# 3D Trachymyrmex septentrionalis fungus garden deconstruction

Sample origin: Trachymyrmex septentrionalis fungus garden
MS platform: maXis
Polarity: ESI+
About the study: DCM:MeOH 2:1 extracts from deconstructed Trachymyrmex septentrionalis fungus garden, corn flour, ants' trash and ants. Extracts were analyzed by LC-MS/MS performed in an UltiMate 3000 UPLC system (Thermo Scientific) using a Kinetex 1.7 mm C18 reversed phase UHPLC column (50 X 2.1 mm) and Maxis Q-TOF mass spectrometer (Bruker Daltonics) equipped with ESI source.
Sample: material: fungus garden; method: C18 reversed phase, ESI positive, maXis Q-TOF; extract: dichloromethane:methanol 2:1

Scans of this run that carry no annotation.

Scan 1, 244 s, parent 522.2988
126.025:0.057
127.033:0.051
185.098:1.000
186.102:0.205
187.096:0.070
229.089:0.146
230.095:0.040
319.134:0.055
419.236:0.042
478.310:0.092

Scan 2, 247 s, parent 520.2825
185.101:0.330
186.107:0.192
223.129:0.172
229.084:0.202
235.133:0.161
399.209:0.322
417.221:1.000
418.224:0.360
433.216:0.256
476.288:0.176

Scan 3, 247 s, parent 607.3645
124.105:0.077
127.053:0.078
177.053:0.071
269.092:0.072
297.148:0.069
407.187:0.245
408.195:0.110
589.348:0.205
590.370:0.145
607.367:1.000

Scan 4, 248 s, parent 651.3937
268.094:0.055
393.195:0.035
451.212:0.110
483.152:0.026
540.005:0.041
593.389:0.034
622.028:0.030
633.380:0.115
634.390:0.076
651.392:1.000

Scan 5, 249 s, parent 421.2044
104.108:0.302
105.112:0.048
155.093:0.050
162.021:0.111
179.050:0.042
184.074:1.000
185.080:0.089
213.112:0.100
258.110:0.243
412.206:0.088

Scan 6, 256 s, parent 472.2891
115.038:0.127
159.067:0.189
201.112:0.190
216.123:1.000
258.169:0.726
259.178:0.111
275.109:0.260
284.185:0.115
457.275:0.173
472.294:0.151

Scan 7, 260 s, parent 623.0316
331.953:0.122
393.971:0.236
413.977:0.141
415.971:0.140
455.988:0.219
475.992:0.255
477.989:0.407
540.006:1.000
558.016:0.321
623.032:0.914

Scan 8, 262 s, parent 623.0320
393.969:0.208
413.976:0.141
415.971:0.141
455.988:0.180
475.993:0.224
477.989:0.372
540.006:1.000
541.009:0.110
558.017:0.308
623.033:0.991

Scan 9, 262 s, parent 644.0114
163.113:0.164
325.213:0.083
336.945:0.080
455.984:0.082
518.001:0.085
602.023:1.000
603.046:0.099
604.033:0.086
639.971:0.116
644.013:0.580

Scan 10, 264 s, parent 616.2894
162.025:0.501
179.050:0.913
233.061:0.738
245.190:0.490
291.199:1.000
292.201:0.383
323.165:0.473
366.213:0.855
469.233:0.901
470.236:0.320

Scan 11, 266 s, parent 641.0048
179.047:0.086
190.081:0.064
201.135:0.070
209.119:0.117
475.995:0.069
562.013:0.078
582.006:0.068
602.020:1.000
603.034:0.153
638.274:0.068

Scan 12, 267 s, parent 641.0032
213.127:0.071
253.883:0.063
281.078:0.064
296.088:0.069
298.199:0.080
518.006:0.082
602.025:1.000
603.021:0.086
622.023:0.074
637.979:0.061

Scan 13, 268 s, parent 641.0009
296.089:0.136
297.096:0.091
409.173:0.066
425.263:0.061
540.017:0.098
578.388:0.053
582.003:0.053
602.021:1.000
603.019:0.167
641.008:0.117

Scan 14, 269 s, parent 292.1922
102.092:0.155
123.120:0.177
126.056:0.112
143.099:0.116
145.051:0.305
202.107:1.000
203.119:0.090
216.120:0.180
227.141:0.173
245.150:0.213

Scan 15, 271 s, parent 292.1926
123.118:0.279
133.103:0.098
145.049:0.349
159.067:0.081
202.108:1.000
216.123:0.232
221.110:0.076
245.153:0.117
284.183:0.076
285.182:0.081

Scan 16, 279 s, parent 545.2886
122.030:0.169
155.092:0.134
161.137:0.141
175.101:0.138
231.213:0.215
259.211:0.109
277.219:1.000
278.210:0.190
295.224:0.284
545.291:0.162

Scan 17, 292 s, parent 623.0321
393.970:0.196
413.976:0.136
415.972:0.117
455.988:0.205
475.994:0.236
477.989:0.346
540.007:1.000
541.011:0.123
558.016:0.352
623.033:0.966

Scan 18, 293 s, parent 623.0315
331.954:0.131
393.970:0.264
413.976:0.171
415.974:0.152
455.987:0.243
475.994:0.246
477.990:0.395
540.007:1.000
558.017:0.361
623.034:0.939

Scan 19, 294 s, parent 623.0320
331.953:0.119
393.970:0.232
413.976:0.161
415.970:0.135
455.987:0.227
475.993:0.231
477.989:0.382
540.005:1.000
558.017:0.326
623.033:0.914

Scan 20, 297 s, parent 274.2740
102.096:0.081
106.088:0.203
127.031:0.054
155.014:0.052
202.120:0.052
235.179:0.065
256.260:0.211
257.078:0.051
257.266:0.107
274.272:1.000

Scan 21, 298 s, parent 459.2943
217.107:0.045
275.110:1.000
276.113:0.083
441.284:0.670
442.283:0.107
459.294:0.343

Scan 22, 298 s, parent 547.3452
252.031:0.032
305.163:0.042
363.161:0.451
364.164:0.105
365.168:0.030
489.343:0.054
529.333:0.649
530.337:0.147
531.348:0.040
547.345:1.000

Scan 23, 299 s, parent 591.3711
349.180:0.022
407.190:0.244
408.191:0.024
515.362:0.021
533.363:0.024
573.361:0.490
574.362:0.122
575.360:0.040
591.371:1.000

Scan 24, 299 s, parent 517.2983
211.098:0.053
222.149:0.050
261.130:0.113
267.170:0.051
319.137:0.750
320.142:0.079
365.163:0.143
450.115:0.051
459.297:0.075
517.298:1.000

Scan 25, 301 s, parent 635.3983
347.147:0.020
349.204:0.020
365.166:0.026
451.216:0.110
452.219:0.025
559.388:0.026
577.396:0.047
617.385:0.196
618.396:0.049
635.397:1.000

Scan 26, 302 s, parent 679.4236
133.085:0.037
142.095:0.021
495.234:0.034
496.252:0.025
621.416:0.025
661.415:0.164
662.414:0.048
663.426:0.021
677.421:0.034
679.424:1.000

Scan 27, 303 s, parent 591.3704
137.096:0.034
202.113:0.046
244.066:0.036
349.185:0.053
383.030:0.036
407.188:0.190
408.186:0.043
573.365:0.371
574.360:0.118
591.373:1.000

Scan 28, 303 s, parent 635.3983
393.215:0.014
451.217:0.078
452.216:0.021
559.388:0.023
577.388:0.049
578.402:0.013
617.386:0.289
618.394:0.082
635.398:1.000

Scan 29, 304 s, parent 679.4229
495.237:0.044
496.243:0.016
603.423:0.009
621.422:0.045
622.028:0.015
622.427:0.020
661.409:0.170
662.414:0.051
663.421:0.015
679.424:1.000

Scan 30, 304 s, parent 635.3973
129.064:0.026
131.073:0.030
133.091:0.026
225.165:0.026
365.159:0.031
451.214:0.139
577.399:0.068
617.383:0.167
618.396:0.124
635.395:1.000

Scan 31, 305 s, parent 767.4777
103.043:0.107
253.129:0.073
311.059:0.084
336.901:0.064
365.168:0.064
435.180:0.094
706.013:0.079
711.911:0.067
749.471:0.139
767.471:1.000

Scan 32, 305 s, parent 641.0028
103.047:0.246
103.078:0.247
175.102:0.208
177.111:0.164
186.968:0.154
333.208:0.155
365.160:0.150
602.024:1.000
603.024:0.457
641.000:0.251

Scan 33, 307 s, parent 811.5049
133.086:0.039
142.948:0.032
152.033:0.039
185.112:0.053
365.177:0.040
408.251:0.034
467.198:0.032
607.337:0.043
793.491:0.076
811.506:1.000

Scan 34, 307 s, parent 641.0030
147.064:0.073
213.144:0.061
317.179:0.086
333.201:1.000
334.203:0.109
538.004:0.079
540.008:0.077
582.027:0.067
602.022:0.386
603.049:0.120

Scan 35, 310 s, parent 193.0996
107.051:1.000
108.055:0.135
121.066:0.555
122.069:0.075
135.081:0.220
136.085:0.068
149.098:0.312
150.103:0.063

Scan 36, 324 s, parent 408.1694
121.029:0.201
149.061:1.000
150.064:0.085
167.072:0.093
217.083:0.155
241.039:0.079
259.049:0.422
287.082:0.129
297.104:0.085
315.112:0.370

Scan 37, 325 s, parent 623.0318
393.971:0.205
413.978:0.141
415.972:0.126
455.987:0.174
475.995:0.229
477.989:0.376
540.006:1.000
541.009:0.114
558.016:0.323
623.033:0.976

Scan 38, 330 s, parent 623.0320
393.971:0.177
413.977:0.117
415.971:0.116
455.987:0.178
475.993:0.197
477.989:0.383
540.006:0.914
541.007:0.102
558.016:0.336
623.033:1.000

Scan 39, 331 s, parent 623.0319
393.969:0.226
413.976:0.127
415.971:0.128
455.988:0.187
475.993:0.231
477.989:0.385
540.006:1.000
541.010:0.130
558.016:0.364
623.032:0.998

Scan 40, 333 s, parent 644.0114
157.089:0.119
230.097:0.122
318.310:0.149
331.185:1.000
332.192:0.236
333.202:0.270
335.220:0.249
363.214:0.204
602.014:0.222
644.019:0.240

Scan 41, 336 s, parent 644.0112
331.188:0.824
332.191:0.211
333.202:1.000
334.203:0.225
335.218:0.298
336.219:0.056
644.017:0.051

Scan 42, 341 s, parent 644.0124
188.092:0.093
273.106:0.093
328.062:0.076
331.188:0.090
333.204:1.000
334.209:0.132
335.215:0.325
337.222:0.115
602.012:0.137
644.014:0.214

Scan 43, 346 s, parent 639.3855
329.172:0.072
331.187:1.000
332.190:0.223
333.202:0.101

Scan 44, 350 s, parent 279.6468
104.109:0.349
112.991:0.092
131.002:0.138
167.026:0.131
184.074:1.000
185.077:0.101
190.966:0.140
216.980:0.352
228.978:0.206
240.093:0.134

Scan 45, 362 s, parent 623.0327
331.955:0.132
393.970:0.224
413.977:0.129
415.973:0.138
455.988:0.177
475.994:0.198
477.989:0.413
540.006:0.979
558.018:0.334
623.032:1.000

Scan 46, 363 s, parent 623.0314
393.970:0.224
413.975:0.132
415.970:0.132
455.987:0.181
475.994:0.230
477.989:0.372
540.006:0.921
541.008:0.107
558.016:0.332
623.032:1.000

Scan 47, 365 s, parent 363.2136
247.131:0.087
275.125:1.000
276.129:0.112
330.209:0.040
363.210:0.108

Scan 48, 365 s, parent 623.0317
393.970:0.221
413.976:0.129
415.974:0.133
455.986:0.182
475.993:0.189
477.989:0.378
540.006:0.964
541.009:0.130
558.016:0.313
623.030:1.000

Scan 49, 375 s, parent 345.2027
105.037:0.034
124.125:0.031
202.106:0.111
216.129:0.031
258.153:0.032
298.301:0.039
302.197:0.033
303.082:0.032
304.070:0.034
345.204:1.000

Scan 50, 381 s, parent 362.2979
102.093:0.770
103.097:0.083
123.119:0.358
202.109:0.217
283.262:0.830
284.271:0.092
302.194:0.436
303.198:0.154
340.320:1.000
341.324:0.279

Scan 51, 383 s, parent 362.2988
102.093:0.593
123.118:0.431
124.123:0.117
140.145:0.089
202.108:0.294
283.263:1.000
284.265:0.147
302.199:0.554
340.320:0.786
341.323:0.242

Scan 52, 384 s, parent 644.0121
311.054:0.081
317.209:0.221
339.204:0.125
347.222:0.088
349.148:0.101
349.235:1.000
367.159:0.252
383.187:0.073
641.400:0.440
642.397:0.155

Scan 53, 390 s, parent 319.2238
107.050:0.035
145.055:0.041
147.081:0.031
148.118:0.037
197.085:0.031
202.113:0.076
221.111:0.036
245.195:0.050
317.304:0.035
319.223:1.000

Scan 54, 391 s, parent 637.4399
319.225:0.106
341.207:1.000
342.208:0.252
345.201:0.078

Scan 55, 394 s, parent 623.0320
331.953:0.155
393.970:0.253
413.977:0.133
415.973:0.142
455.987:0.210
475.993:0.258
477.988:0.379
540.006:1.000
558.017:0.358
623.031:0.944

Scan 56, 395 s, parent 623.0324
331.953:0.137
393.969:0.250
413.976:0.136
415.971:0.152
455.986:0.205
475.994:0.219
477.989:0.409
540.006:1.000
558.017:0.334
623.032:0.913

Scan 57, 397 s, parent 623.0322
393.970:0.218
413.976:0.141
415.972:0.131
455.987:0.182
475.993:0.219
477.988:0.361
540.006:1.000
541.008:0.135
558.016:0.358
623.032:0.938

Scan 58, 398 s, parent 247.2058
107.051:1.000
108.056:0.079
121.068:0.073
124.087:0.044
125.092:0.049
135.083:0.431
136.086:0.072
163.112:0.235
164.118:0.110

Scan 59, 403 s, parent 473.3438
107.085:0.049
162.095:0.049
189.092:0.066
207.103:0.062
215.142:0.065
243.141:0.133
308.216:0.049
346.155:0.060
376.232:0.052
473.342:1.000

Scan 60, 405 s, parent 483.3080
163.074:0.722
201.090:0.153
309.217:0.104
395.217:0.105
423.250:0.722
424.250:0.193
437.299:0.488
438.305:0.212
465.286:0.208
483.307:1.000
